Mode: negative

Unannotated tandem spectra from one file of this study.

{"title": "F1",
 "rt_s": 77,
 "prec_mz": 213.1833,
 "peaks": [[213.184,100],[199.171,5],[199.159,5],[183.992,3],[181.033,2],[147.050,3],[147.042,2],[83.049,3],[79.957,14],[57.039,2]]}

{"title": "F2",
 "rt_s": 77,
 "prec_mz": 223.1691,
 "peaks": [[205.172,12],[203.150,12],[151.021,12],[145.037,17],[95.048,6],[83.047,12],[81.035,12],[79.959,23],[79.953,17],[77.037,6],[74.984,12],[61.987,17],[59.014,100],[43.019,12]]}

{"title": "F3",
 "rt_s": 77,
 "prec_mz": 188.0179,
 "peaks": [[128.002,12],[100.002,13],[88.004,28],[72.992,4],[71.011,5],[65.995,4],[59.014,46],[43.017,3],[41.998,100]]}

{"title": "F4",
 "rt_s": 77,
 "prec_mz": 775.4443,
 "peaks": [[757.454,3],[748.488,100],[281.249,46],[279.231,20],[277.214,23]]}

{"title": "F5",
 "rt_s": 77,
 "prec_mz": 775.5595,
 "peaks": [[757.445,5],[748.498,100],[718.444,4],[281.245,54],[279.228,32],[277.215,30]]}

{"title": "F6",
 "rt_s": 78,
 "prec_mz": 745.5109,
 "peaks": [[745.503,100],[483.265,1],[465.260,1],[391.221,1],[281.244,2],[279.231,28],[255.229,8],[253.216,2],[152.993,2]]}

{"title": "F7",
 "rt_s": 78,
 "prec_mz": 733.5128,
 "peaks": [[715.495,21],[504.272,4],[415.223,5],[301.215,5],[281.250,10],[280.239,7],[279.230,19],[278.218,4],[277.217,100],[269.246,6],[267.234,18],[255.236,14],[253.218,20],[152.995,4]]}

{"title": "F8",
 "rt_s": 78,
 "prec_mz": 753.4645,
 "peaks": [[753.471,100],[751.066,1],[735.452,38],[733.460,1],[475.231,1],[473.221,1],[457.234,1],[413.204,3],[279.226,18],[278.214,1],[277.213,16],[138.976,1]]}

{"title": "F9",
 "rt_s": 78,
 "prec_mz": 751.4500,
 "peaks": [[751.454,100],[733.441,44],[491.234,1],[473.221,8],[455.209,1],[413.198,3],[277.213,32],[138.973,1]]}

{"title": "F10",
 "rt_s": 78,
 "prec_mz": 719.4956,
 "peaks": [[719.489,100],[483.267,1],[465.257,1],[391.220,1],[281.244,1],[255.231,6],[253.215,20],[227.197,2],[152.993,2]]}

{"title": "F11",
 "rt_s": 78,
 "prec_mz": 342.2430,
 "peaks": [[312.256,46],[294.239,36],[282.251,43],[281.239,24],[280.258,99],[280.235,18],[268.261,18],[242.182,63],[237.218,24],[104.032,24],[74.024,100],[61.984,18],[61.981,12],[45.992,12]]}

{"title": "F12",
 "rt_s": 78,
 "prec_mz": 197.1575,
 "peaks": [[179.144,7],[167.064,7],[137.020,7],[126.015,10],[119.021,7],[108.983,7],[96.955,7],[92.030,7],[81.974,13],[76.966,3],[71.011,13],[68.998,7],[59.015,100]]}

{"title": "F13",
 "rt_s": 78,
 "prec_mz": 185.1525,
 "peaks": [[138.998,24],[125.100,21],[83.049,21],[79.959,100],[73.034,24],[69.033,24],[59.014,50],[59.011,24]]}

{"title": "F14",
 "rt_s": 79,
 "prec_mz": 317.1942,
 "peaks": [[199.168,100]]}

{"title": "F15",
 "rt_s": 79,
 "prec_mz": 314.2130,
 "peaks": [[296.237,22],[270.198,22],[254.220,100],[253.212,55],[199.159,22],[157.038,22],[99.079,22],[91.023,22],[84.049,11],[70.031,11],[60.018,11],[59.011,33],[59.009,11],[43.011,11]]}

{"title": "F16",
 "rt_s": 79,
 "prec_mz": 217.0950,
 "peaks": [[127.031,16],[121.035,3],[85.003,29],[79.964,3],[66.012,3],[61.989,100],[59.012,3]]}

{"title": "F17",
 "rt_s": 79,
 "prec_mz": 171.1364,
 "peaks": [[171.138,100],[156.045,7],[128.034,6],[109.065,6],[78.957,15],[73.027,7],[57.033,15],[41.998,15],[41.995,7]]}

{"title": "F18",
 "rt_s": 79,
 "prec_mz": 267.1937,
 "peaks": [[253.215,100],[249.217,50],[87.008,62]]}

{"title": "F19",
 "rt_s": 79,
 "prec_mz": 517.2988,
 "peaks": [[517.295,3],[490.291,36],[435.243,4],[281.244,100],[208.034,3],[152.993,6]]}

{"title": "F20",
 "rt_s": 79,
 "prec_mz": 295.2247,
 "peaks": [[295.225,47],[277.214,41],[223.163,3],[209.152,6],[199.168,100],[197.112,2],[195.133,12],[183.134,3],[171.097,7],[169.119,3],[141.123,2],[87.005,3],[59.011,7]]}

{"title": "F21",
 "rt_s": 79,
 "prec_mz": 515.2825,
 "peaks": [[515.280,2],[488.277,29],[433.235,3],[279.229,100],[208.036,3],[152.993,6]]}

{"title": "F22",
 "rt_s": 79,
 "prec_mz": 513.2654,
 "peaks": [[486.262,27],[431.218,5],[277.213,100],[208.033,3],[152.992,6]]}

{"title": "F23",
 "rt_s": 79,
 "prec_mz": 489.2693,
 "peaks": [[462.261,19],[407.214,3],[253.215,100],[208.033,2],[152.992,5]]}

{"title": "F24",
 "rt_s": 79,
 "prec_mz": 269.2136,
 "peaks": [[253.218,100],[251.230,5],[223.203,3]]}

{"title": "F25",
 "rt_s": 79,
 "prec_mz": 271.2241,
 "peaks": [[271.226,100],[269.213,3],[253.217,9],[225.221,24],[197.191,1],[141.130,2],[127.114,3],[88.040,1],[83.052,1],[71.050,1],[61.988,1],[59.014,16],[43.019,2],[41.003,1]]}

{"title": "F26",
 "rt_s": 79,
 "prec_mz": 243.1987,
 "peaks": [[225.189,7],[197.184,17],[169.148,7],[139.105,7],[112.982,27],[99.078,7],[87.006,61],[85.066,7],[71.051,10],[69.001,7],[61.984,7],[59.011,100],[59.009,56],[41.001,7]]}

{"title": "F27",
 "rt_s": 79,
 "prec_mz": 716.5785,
 "peaks": [[452.282,7],[281.248,100],[280.230,6],[279.230,5],[256.233,2],[255.228,36],[254.216,3],[253.217,7]]}

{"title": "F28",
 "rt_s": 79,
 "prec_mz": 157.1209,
 "peaks": [[157.123,13],[96.958,4],[59.012,100],[41.997,9]]}

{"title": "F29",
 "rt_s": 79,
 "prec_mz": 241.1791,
 "peaks": [[184.000,100],[176.994,7],[171.977,3],[79.955,26]]}

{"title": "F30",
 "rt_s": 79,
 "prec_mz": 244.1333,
 "peaks": [[209.975,7],[209.956,4],[198.192,11],[184.175,4],[157.101,11],[97.956,3],[75.012,4],[70.022,4],[59.011,100],[45.992,7],[41.997,7]]}

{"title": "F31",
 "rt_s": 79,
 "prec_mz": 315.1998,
 "peaks": [[313.233,58],[297.242,92],[279.230,20],[271.203,57],[255.228,76],[253.217,16],[171.102,17],[141.126,32],[137.095,16],[127.112,15],[119.084,87],[79.053,33],[43.016,100],[41.000,22]]}

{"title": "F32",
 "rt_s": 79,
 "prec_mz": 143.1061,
 "peaks": [[143.108,100],[115.052,43],[89.012,43],[59.013,49],[59.010,49],[41.001,49]]}

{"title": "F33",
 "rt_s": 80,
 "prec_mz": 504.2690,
 "peaks": [[504.270,19],[279.231,100],[224.029,3],[152.991,6]]}

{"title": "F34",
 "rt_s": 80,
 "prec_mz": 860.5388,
 "peaks": [[860.534,60],[786.570,16],[786.507,57],[766.525,32],[764.507,16],[741.531,16],[717.495,16],[712.490,100],[700.483,8],[301.209,16],[277.221,16],[96.959,16],[96.955,8],[78.915,8]]}

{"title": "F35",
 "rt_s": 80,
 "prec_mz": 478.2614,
 "peaks": [[478.256,7],[253.213,100],[224.029,3],[152.993,6]]}

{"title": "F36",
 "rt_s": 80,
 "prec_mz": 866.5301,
 "peaks": [[866.529,5],[804.544,8],[792.554,100],[791.544,2],[791.524,2],[790.533,4],[746.487,6],[745.467,6],[719.473,3],[303.225,4],[301.222,6],[301.210,8],[61.985,2]]}

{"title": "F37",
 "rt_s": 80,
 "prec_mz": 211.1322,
 "peaks": [[196.012,20],[183.131,20],[167.034,20],[147.057,60],[131.060,100],[61.986,17],[59.008,20],[43.016,20]]}

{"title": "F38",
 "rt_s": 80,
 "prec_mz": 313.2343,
 "peaks": [[313.234,61],[295.218,30],[277.207,20],[253.211,23],[201.107,74],[195.135,14],[183.135,100],[165.086,6],[129.088,43],[127.106,13],[99.080,24],[99.074,6],[91.020,9],[58.004,4]]}

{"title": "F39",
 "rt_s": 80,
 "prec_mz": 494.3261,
 "peaks": [[494.319,100],[492.745,1],[423.285,8],[405.278,10],[269.246,22],[255.234,8],[242.085,1],[238.046,1],[224.028,1],[176.065,1],[167.998,1],[152.992,2],[78.954,4],[61.986,7]]}

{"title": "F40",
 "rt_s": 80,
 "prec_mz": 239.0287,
 "peaks": [[223.023,12],[212.135,4],[143.106,3],[112.984,5],[105.010,4],[99.006,3],[77.010,13],[74.990,4],[71.009,3],[65.013,100],[59.012,3],[41.000,4]]}

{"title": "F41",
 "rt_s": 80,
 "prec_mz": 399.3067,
 "peaks": [[399.307,100],[397.288,4],[381.306,4],[339.292,1],[281.257,1],[253.210,1],[201.110,1],[127.108,1],[59.010,1]]}

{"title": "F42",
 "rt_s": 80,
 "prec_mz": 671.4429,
 "peaks": [[582.458,17],[435.250,40],[417.245,60],[415.213,60],[415.210,20],[391.213,80],[347.233,17],[255.232,60],[253.212,100],[96.963,17]]}

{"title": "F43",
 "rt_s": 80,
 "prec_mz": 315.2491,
 "peaks": [[315.249,100],[313.234,18],[297.239,43],[279.227,8],[271.200,4],[255.227,34],[253.212,24],[171.135,6],[171.098,5],[141.125,7],[127.111,2],[119.085,19],[59.012,2],[43.017,19]]}

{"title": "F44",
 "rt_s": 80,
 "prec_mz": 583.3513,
 "peaks": [[583.357,34],[99.006,100]]}

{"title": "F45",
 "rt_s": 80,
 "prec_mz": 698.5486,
 "peaks": [[438.293,7],[418.240,3],[280.236,3],[279.234,4],[277.214,100],[255.226,3]]}

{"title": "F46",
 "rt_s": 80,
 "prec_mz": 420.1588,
 "peaks": [[357.184,4],[282.252,10],[265.148,4],[227.195,10],[209.131,4],[184.014,4],[114.017,4],[61.989,100]]}

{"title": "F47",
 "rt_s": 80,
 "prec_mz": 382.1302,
 "peaks": [[61.989,100]]}

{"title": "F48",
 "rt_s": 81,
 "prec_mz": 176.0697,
 "peaks": [[176.072,18],[160.040,6],[134.059,30],[133.052,100],[132.040,6],[118.025,3],[107.046,5],[105.031,4],[93.029,3],[87.008,27],[77.037,5],[59.010,10]]}

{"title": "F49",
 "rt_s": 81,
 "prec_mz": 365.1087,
 "peaks": [[61.986,100]]}

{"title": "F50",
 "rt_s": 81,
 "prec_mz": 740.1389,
 "peaks": [[480.305,7],[478.283,4],[283.257,25],[281.246,52],[280.238,9],[279.231,79],[277.214,100]]}

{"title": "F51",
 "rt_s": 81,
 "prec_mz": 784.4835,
 "peaks": [[784.490,100],[782.479,1],[500.270,3],[498.260,2],[482.269,1],[480.240,1],[303.229,30],[302.219,5],[301.212,27],[259.239,3],[257.221,2]]}

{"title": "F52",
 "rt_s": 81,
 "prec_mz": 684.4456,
 "peaks": [[684.451,100],[587.247,4],[448.243,4],[424.231,5],[389.179,4],[277.216,68],[268.233,4],[253.206,10],[227.194,24]]}

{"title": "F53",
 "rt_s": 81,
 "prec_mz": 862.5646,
 "peaks": [[844.518,14],[820.505,14],[795.283,12],[788.532,100],[777.480,12],[746.533,28],[740.508,12],[717.330,14],[413.202,12],[301.187,14],[135.033,12]]}

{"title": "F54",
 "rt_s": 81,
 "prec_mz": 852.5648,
 "peaks": [[823.509,3],[764.534,10],[756.494,3],[742.543,25],[715.426,3],[671.480,8],[96.959,100],[93.029,2]]}

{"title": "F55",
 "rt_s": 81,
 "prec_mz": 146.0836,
 "peaks": [[118.038,24],[76.974,21],[61.990,100],[61.987,24],[42.001,100],[41.997,24]]}

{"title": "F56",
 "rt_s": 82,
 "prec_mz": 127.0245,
 "peaks": [[65.000,17],[59.016,40],[55.019,100],[55.015,20]]}

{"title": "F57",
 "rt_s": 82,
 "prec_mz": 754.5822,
 "peaks": [[752.162,3],[718.585,3],[697.474,3],[672.480,4],[494.346,6],[476.336,3],[297.238,3],[295.217,4],[291.191,3],[281.253,3],[279.235,16],[277.209,100],[253.215,3],[78.955,3]]}

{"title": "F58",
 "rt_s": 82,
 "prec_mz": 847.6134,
 "peaks": [[829.502,4],[785.589,11],[773.606,100],[773.583,49],[771.598,11],[770.573,21],[770.550,7],[727.525,14],[726.515,18],[700.518,11],[419.252,3],[281.254,11],[87.008,4],[61.986,91]]}

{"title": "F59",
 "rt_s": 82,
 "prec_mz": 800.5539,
 "peaks": [[743.523,3],[741.528,3],[740.527,100],[738.497,7],[737.487,34],[726.532,17],[726.506,28],[726.479,5],[712.495,3],[480.311,3],[277.212,5],[253.209,5]]}

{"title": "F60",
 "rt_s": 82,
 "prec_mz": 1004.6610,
 "peaks": [[726.570,22],[726.543,100],[675.500,3]]}
